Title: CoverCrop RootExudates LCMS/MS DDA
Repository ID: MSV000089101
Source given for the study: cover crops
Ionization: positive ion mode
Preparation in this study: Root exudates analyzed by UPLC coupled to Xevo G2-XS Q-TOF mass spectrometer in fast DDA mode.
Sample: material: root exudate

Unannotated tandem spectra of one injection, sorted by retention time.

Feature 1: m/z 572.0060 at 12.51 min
101.053:0.61
101.062:0.61
109.096:1.00
165.027:0.55
171.116:0.82
198.860:0.79
201.072:0.55
219.041:0.76
264.927:0.55
266.048:0.76
285.845:0.94
308.774:0.85
411.196:0.55
453.307:0.88
454.972:0.55
489.971:0.88
523.450:0.55
531.258:0.55
538.946:0.58
557.024:0.70
572.001:0.64

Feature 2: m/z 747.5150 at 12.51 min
59.048:0.05
101.058:0.04
133.087:0.05
185.119:0.04
186.122:0.05
203.173:0.06
207.033:0.05
214.131:0.09
223.154:0.19
259.155:0.07
273.165:0.04
281.187:0.12
285.120:0.05
297.181:0.04
304.928:0.06
310.208:0.04
316.318:0.04
387.228:0.10
396.849:0.04
447.304:0.05
447.905:0.05
466.277:0.06
502.973:0.07
508.997:0.06
551.510:0.05
561.373:0.05
563.345:0.05
605.447:0.06
636.601:0.05
658.917:0.04
695.437:0.04
707.410:0.05
708.311:0.11
719.304:0.05
731.331:0.05
747.518:1.00

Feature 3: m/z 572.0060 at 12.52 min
115.071:0.62
117.084:0.33
133.078:0.30
133.084:0.37
152.028:0.55
178.106:0.33
213.160:0.35
243.100:0.36
245.075:0.33
287.166:0.60
329.185:0.33
402.698:1.00
403.245:0.35
472.324:0.40
526.244:0.40
531.340:0.36
537.891:0.33
539.645:0.51

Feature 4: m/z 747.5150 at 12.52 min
186.122:0.03
222.145:0.03
223.137:0.03
271.155:0.07
287.191:0.04
311.074:0.07
317.326:0.04
389.259:0.03
436.441:0.05
535.386:0.05
546.278:0.03
557.196:0.06
563.388:0.04
599.433:0.04
609.377:0.04
688.946:0.03
700.602:0.03
722.450:0.05
725.474:0.03
730.457:0.03
747.519:1.00

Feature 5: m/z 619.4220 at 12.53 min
59.050:0.08
205.094:0.10
225.872:0.08
231.093:0.07
262.120:0.08
338.230:0.07
361.187:0.08
365.237:0.07
373.969:0.08
375.087:0.09
397.282:0.08
417.248:0.07
417.746:0.17
432.966:0.08
447.310:0.11
475.304:0.07
515.568:0.09
546.018:0.09
561.385:0.07
561.404:0.07
576.874:0.15
578.949:0.08
579.289:0.07
596.034:0.08
599.908:0.12
601.411:0.09
619.423:1.00

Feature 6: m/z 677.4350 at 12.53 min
201.123:0.05
216.120:0.08
260.164:0.04
261.070:0.04
313.212:0.04
361.034:0.03
364.201:0.06
364.756:0.04
389.244:0.06
429.042:0.05
465.938:0.05
517.362:0.05
588.580:0.03
593.105:0.04
602.545:0.04
615.306:0.06
632.237:0.05
636.396:0.04
638.895:0.03
649.409:0.08
677.445:1.00

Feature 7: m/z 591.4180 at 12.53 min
109.027:0.54
175.130:0.46
211.097:0.37
233.176:0.55
278.166:0.43
278.184:1.00
279.175:0.63
309.233:0.40
374.937:0.37
396.148:0.28
433.294:0.28
462.360:0.46
507.347:0.37
519.151:0.37
551.135:0.32

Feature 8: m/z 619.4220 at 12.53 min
59.050:0.41
87.051:0.35
115.085:0.55
117.969:0.37
133.090:0.61
139.922:0.49
256.270:0.41
294.173:0.39
305.103:0.61
380.733:0.41
403.175:0.41
411.190:1.00
450.283:0.73
489.338:0.55
494.467:0.43
499.734:0.51
528.239:0.47
546.319:0.59
552.040:0.39
557.316:0.37
560.340:0.43
578.414:0.71
589.395:0.51

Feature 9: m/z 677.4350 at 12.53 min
296.140:0.54
328.748:0.81
334.869:0.44
348.890:0.49
417.728:0.46
438.532:0.49
449.803:0.49
507.357:0.54
508.970:0.51
517.041:0.44
538.485:0.56
548.879:0.44
550.585:0.51
552.352:0.63
557.316:0.56
580.320:0.44
585.868:0.49
614.377:0.46
636.328:0.68
638.275:0.44
654.739:0.63
659.460:0.51
673.198:1.00

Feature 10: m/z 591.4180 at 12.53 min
117.090:0.63
195.081:0.57
207.042:0.74
229.084:1.00
247.152:0.54
273.152:0.54
279.183:0.54
329.148:0.80
369.108:0.80
386.216:0.57
417.231:0.57
423.270:0.77
428.293:0.66
439.269:0.69
461.327:0.83
494.351:0.69
494.793:0.77
562.384:0.60
565.379:0.63

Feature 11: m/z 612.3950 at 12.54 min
104.115:0.51
141.996:0.31
178.961:0.21
237.035:0.19
238.196:0.27
283.263:0.39
302.836:0.26
316.144:0.18
331.206:0.19
425.165:0.19
432.301:0.38
453.206:0.25
475.254:0.18
496.336:0.27
528.387:0.17
543.034:1.00
563.076:0.19
573.304:0.41
574.692:0.21
594.445:0.18
595.387:0.27

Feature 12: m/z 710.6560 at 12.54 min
98.100:0.08
117.091:0.05
118.085:0.04
244.143:0.08
266.183:0.08
297.285:0.05
311.295:1.00
311.672:0.04
312.303:0.40
314.276:0.05
325.298:0.04
325.310:0.12
326.310:0.04
329.199:0.04
339.323:0.06
407.422:0.04
411.280:0.04
447.306:0.08
514.370:0.05
521.340:0.14
536.441:0.05
546.940:0.06
553.378:0.15
609.437:0.08
627.245:0.05
627.689:0.05
641.739:0.04
697.054:0.06

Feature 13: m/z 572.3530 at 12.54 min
81.068:0.41
175.129:0.41
199.171:0.41
210.183:0.45
223.892:0.43
226.967:0.37
286.149:0.39
309.015:0.69
351.175:0.37
364.094:0.55
364.213:0.39
381.932:0.39
401.244:0.37
417.273:0.37
431.242:0.47
450.304:0.45
471.361:0.41
521.678:0.47
531.823:0.41
533.271:0.39
564.193:1.00

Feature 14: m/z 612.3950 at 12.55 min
158.959:0.52
180.180:0.37
245.082:0.37
273.180:0.46
298.164:0.37
316.290:0.37
338.181:0.41
351.181:0.43
354.397:0.89
408.322:0.80
422.703:1.00
428.919:0.52
440.208:0.41
474.245:0.54
490.162:0.50
490.315:0.37
504.319:0.74
509.200:0.48
570.404:0.67
571.195:0.35

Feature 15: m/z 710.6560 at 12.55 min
131.074:0.05
160.116:0.06
181.163:0.08
193.140:0.09
283.269:0.21
284.065:0.06
297.269:0.05
301.093:0.05
311.297:1.00
311.320:0.08
312.298:0.24
312.306:0.10
318.163:0.05
325.323:0.33
339.306:0.05
339.338:0.06
340.045:0.07
391.226:0.10
401.218:0.10
413.156:0.05
437.047:0.04
494.889:0.08
495.301:0.06
546.824:0.08
575.400:0.07
583.372:0.11
595.504:0.06
648.458:0.05
651.482:0.08
674.451:0.06
702.938:0.04

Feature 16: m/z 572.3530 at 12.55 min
92.060:0.43
131.072:0.43
235.129:0.31
271.129:0.45
273.182:0.38
282.178:0.36
289.094:0.38
289.119:0.43
292.219:0.31
298.980:0.43
319.144:0.31
329.249:0.48
343.126:0.48
350.832:0.45
372.721:0.31
421.031:0.41
450.910:0.52
470.413:0.38
471.540:0.45
485.304:0.34
492.444:0.43
511.011:0.38
525.409:0.34
531.336:1.00
549.696:0.53

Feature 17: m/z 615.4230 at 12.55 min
133.091:0.42
232.911:0.47
245.075:0.79
297.169:0.65
308.978:0.47
322.976:0.47
334.229:0.60
337.235:0.47
345.906:0.42
348.303:0.42
365.228:1.00
376.057:0.44
394.285:0.58
416.258:0.44
428.921:0.53
571.362:0.60
575.379:0.47

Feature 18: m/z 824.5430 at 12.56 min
157.120:0.04
203.029:0.02
295.146:0.02
331.044:0.03
460.449:0.03
494.254:0.03
521.071:0.03
549.377:0.02
555.067:0.02
662.358:0.02
710.129:0.03
742.958:0.02
757.017:0.03
766.511:0.02
780.516:0.02
784.963:0.02
794.528:0.02
799.049:0.03
802.005:0.02
806.102:0.02
807.511:0.04
824.551:1.00

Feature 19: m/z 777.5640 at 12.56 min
144.847:0.04
157.104:0.02
281.053:0.03
291.216:0.03
294.888:0.03
320.844:0.03
339.225:0.03
366.815:0.03
408.333:0.03
448.300:0.05
473.168:0.03
493.098:0.05
503.323:0.03
520.433:0.02
544.294:0.04
550.857:0.03
554.359:0.04
558.288:0.03
561.771:0.02
622.728:0.03
635.453:0.03
636.135:0.03
649.443:0.02
692.294:0.05
693.550:0.03
738.422:0.03
741.924:0.02
769.057:0.03
777.562:1.00

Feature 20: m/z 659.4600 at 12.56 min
112.903:0.55
117.098:0.55
175.132:0.45
176.140:0.51
186.124:0.45
201.151:0.43
206.915:0.45
208.137:0.49
215.165:0.38
261.168:0.89
299.043:0.43
308.881:0.91
313.281:0.43
323.206:0.98
349.261:0.51
396.088:0.40
415.282:1.00
425.467:0.47
456.324:0.43
461.242:0.40
461.850:0.38
467.185:0.38
491.256:0.51
491.301:0.49
492.275:0.38
503.317:0.43
519.256:0.45
520.249:0.38
557.401:0.53
573.305:0.45
574.381:0.38
605.390:0.47
621.354:0.70
645.011:0.40
647.762:0.43

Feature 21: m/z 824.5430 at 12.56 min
115.076:0.02
175.126:0.02
340.242:0.02
345.153:0.02
351.238:0.02
401.373:0.03
506.805:0.05
563.491:0.02
592.047:0.02
599.764:0.02
599.939:0.02
620.111:0.03
644.111:0.02
651.454:0.02
715.465:0.02
724.122:0.02
739.451:0.02
750.190:0.03
779.500:0.02
824.553:1.00

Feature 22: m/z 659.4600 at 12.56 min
101.059:0.04
101.095:0.03
115.076:0.04
117.092:0.09
157.108:0.11
157.121:0.06
175.134:0.06
178.030:0.04
186.122:0.07
191.133:0.11
221.146:0.06
233.175:0.04
236.155:0.04
309.189:0.07
313.199:0.04
339.289:0.03
344.701:0.09
416.268:0.04
426.183:0.06
431.192:0.04
433.275:0.04
450.051:0.05
491.358:0.04
494.604:0.04
541.283:0.06
611.067:0.05
611.314:0.04
624.214:0.03
646.435:0.04
651.281:0.04
659.465:1.00

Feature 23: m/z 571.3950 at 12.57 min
133.086:0.22
140.960:0.20
177.110:0.23
192.149:0.23
193.082:0.33
193.135:0.38
235.103:0.23
317.174:0.33
351.692:0.31
357.161:0.21
386.037:0.22
483.285:0.24
513.223:0.83
517.180:0.46
529.122:0.22
530.323:0.23
530.405:0.26
535.407:1.00
547.681:0.20
553.502:0.24
561.712:0.28
561.975:0.20

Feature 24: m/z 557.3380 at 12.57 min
89.060:0.63
142.936:0.53
215.983:0.50
231.058:0.50
254.823:0.47
266.179:0.53
280.097:0.50
316.141:0.50
321.217:0.76
357.298:0.95
371.116:0.47
386.241:0.61
387.035:0.58
404.892:0.47
447.299:0.63
482.204:0.47
483.781:0.58
486.838:0.63
490.345:0.61
492.536:1.00
499.414:0.68

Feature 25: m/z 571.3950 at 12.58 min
105.068:0.73
144.932:0.61
171.140:0.55
175.128:0.58
185.194:0.61
229.157:0.61
276.176:0.70
292.151:0.61
302.289:0.61
315.155:0.55
317.988:0.58
371.180:0.55
389.027:1.00
402.802:0.58
439.240:0.55
447.736:0.55
462.501:0.55
531.192:0.55
553.477:0.61

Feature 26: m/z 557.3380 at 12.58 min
118.043:0.71
264.112:0.57
270.142:0.71
279.096:0.51
284.303:0.97
286.961:0.83
317.234:0.86
367.994:0.51
370.216:0.69
434.797:0.57
445.367:0.51
484.156:0.51
486.443:1.00
514.361:0.57
516.250:0.57
538.166:0.60
539.631:0.63
543.677:0.74
547.099:0.54

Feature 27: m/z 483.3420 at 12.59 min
57.072:0.41
70.068:0.37
89.058:0.39
104.054:0.53
167.134:0.43
171.002:0.35
171.097:0.39
177.110:0.39
183.091:0.35
233.223:0.35
239.124:0.35
242.055:0.43
249.022:0.71
272.171:0.35
275.149:0.73
283.177:0.45
283.261:0.35
295.244:0.35
329.166:0.90
347.295:0.57
349.136:0.43
354.009:0.45
359.324:0.47
361.346:1.00
408.785:0.39
425.246:0.76
442.307:0.53
443.333:0.73
465.163:0.71
474.977:0.51

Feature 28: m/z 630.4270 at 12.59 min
115.075:0.16
117.084:0.17
117.116:0.19
118.093:0.36
140.072:0.18
157.992:0.18
174.130:0.19
218.091:0.19
224.067:0.26
233.171:0.36
246.178:0.20
259.235:0.17
301.057:0.29
313.201:0.34
331.209:0.19
341.034:0.36
355.078:0.36
356.073:0.19
357.065:0.72
465.808:0.21
481.230:0.21
541.217:0.45
543.231:0.19
560.371:0.19
577.358:0.19
603.380:0.19
630.435:1.00

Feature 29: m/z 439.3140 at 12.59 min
100.077:0.80
103.010:0.69
112.083:0.83
116.957:0.74
133.088:0.51
149.069:0.63
187.037:0.89
217.185:0.60
249.179:0.51
256.200:0.71
265.195:0.57
274.162:0.91
296.214:0.54
305.133:0.66
315.153:0.71
321.169:0.51
357.143:0.71
379.213:0.60
380.308:0.60
380.334:0.94
389.273:0.60
399.266:0.54
423.190:1.00

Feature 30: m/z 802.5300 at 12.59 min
104.998:0.02
287.149:0.02
349.189:0.01
414.150:0.02
425.222:0.02
571.666:0.02
583.356:0.02
584.612:0.02
633.163:0.01
653.935:0.01
686.261:0.01
701.340:0.01
702.489:0.01
741.331:0.02
745.401:0.03
760.474:0.01
793.773:0.01
802.530:1.00

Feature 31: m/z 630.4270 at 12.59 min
81.035:0.26
89.051:0.13
117.086:0.31
117.094:0.27
178.131:0.10
227.071:0.17
283.046:0.18
287.216:0.34
306.943:0.13
307.758:0.10
355.075:0.11
357.068:1.00
371.240:0.10
389.224:0.13
429.092:0.11
431.370:0.10
461.234:0.14
471.108:0.13
501.322:0.12
506.364:0.10
567.465:0.27
571.522:0.09
572.835:0.11
628.476:0.14

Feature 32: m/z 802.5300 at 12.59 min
147.172:0.02
233.092:0.02
255.234:0.02
392.288:0.02
399.283:0.02
458.324:0.02
474.005:0.03
558.725:0.01
575.168:0.01
659.470:0.02
760.991:0.01
762.911:0.01
787.304:0.01
797.733:0.02
802.537:1.00

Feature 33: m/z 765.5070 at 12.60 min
115.074:0.01
117.090:0.01
167.112:0.01
210.056:0.02
219.159:0.01
396.764:0.01
409.312:0.01
429.218:0.01
436.811:0.01
478.871:0.01
486.212:0.01
578.926:0.01
585.386:0.02
587.186:0.01
597.420:0.01
598.348:0.01
645.488:0.01
655.096:0.01
673.775:0.02
706.998:0.01
720.269:0.01
725.720:0.01
729.003:0.01
765.510:1.00

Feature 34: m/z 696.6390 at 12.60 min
59.051:0.09
117.097:0.17
238.825:0.16
283.068:0.06
310.172:0.07
311.290:1.00
311.306:0.75
312.303:0.16
312.319:0.13
339.321:0.06
362.197:0.06
375.125:0.07
377.214:0.06
435.340:0.07
484.369:0.06
508.396:0.06
511.003:0.07
553.846:0.06
652.353:0.09
659.651:0.08
661.965:0.06
663.953:0.09
682.777:0.08
685.086:0.09

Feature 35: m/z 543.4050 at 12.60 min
142.866:0.07
194.076:0.16
194.197:0.12
196.866:0.08
209.077:0.08
265.166:0.08
271.094:0.10
286.807:0.14
315.194:0.07
316.215:0.08
321.220:0.10
346.033:0.14
364.332:0.10
419.207:0.09
448.191:0.11
463.350:0.08
475.097:0.08
502.404:0.15
515.273:0.09
543.401:1.00

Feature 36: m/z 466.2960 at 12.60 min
89.056:0.40
155.029:0.53
172.028:0.62
177.112:0.43
206.056:0.38
212.840:0.47
227.204:0.45
231.091:0.38
239.151:0.53
285.169:0.47
339.082:0.57
348.987:0.51
364.870:0.40
383.214:0.64
408.203:0.55
411.234:0.51
425.284:1.00
425.301:0.64
449.211:0.49

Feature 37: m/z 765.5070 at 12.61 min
117.100:0.01
193.094:0.01
261.186:0.02
285.828:0.01
373.127:0.01
383.991:0.01
500.453:0.01
551.885:0.01
594.877:0.01
596.183:0.02
597.739:0.01
620.882:0.01
707.921:0.01
724.594:0.01
749.507:0.01
765.512:1.00

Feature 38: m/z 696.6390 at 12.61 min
115.042:0.09
152.114:0.07
153.849:0.19
177.117:0.05
273.172:0.06
292.186:0.06
311.286:0.85
311.300:1.00
312.298:0.12
401.337:0.06
405.349:0.09
440.275:0.12
456.378:0.06
476.133:0.06
478.250:0.06
539.383:0.17
550.936:0.05
572.056:0.24
572.130:0.06
577.527:0.06
663.439:0.12
663.926:0.06
663.942:0.13
678.640:0.05
681.758:0.06

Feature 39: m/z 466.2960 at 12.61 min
170.197:0.32
179.174:0.27
196.867:0.46
246.086:0.27
260.034:0.27
265.178:0.25
268.134:1.00
283.168:0.46
313.077:0.99
385.178:0.31
385.193:0.34
387.271:0.34
425.284:0.49
425.327:0.54
427.239:0.35
437.758:0.28

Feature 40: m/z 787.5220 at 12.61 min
110.098:0.02
115.076:0.02
173.117:0.02
245.230:0.02
258.949:0.04
373.966:0.02
389.261:0.02
407.314:0.03
418.280:0.02
420.785:0.02
534.235:0.02
583.174:0.02
591.395:0.02
644.950:0.02
657.074:0.04
703.469:0.02
749.433:0.02
753.463:0.02
759.013:0.03
771.548:0.02
782.112:0.02
787.524:1.00
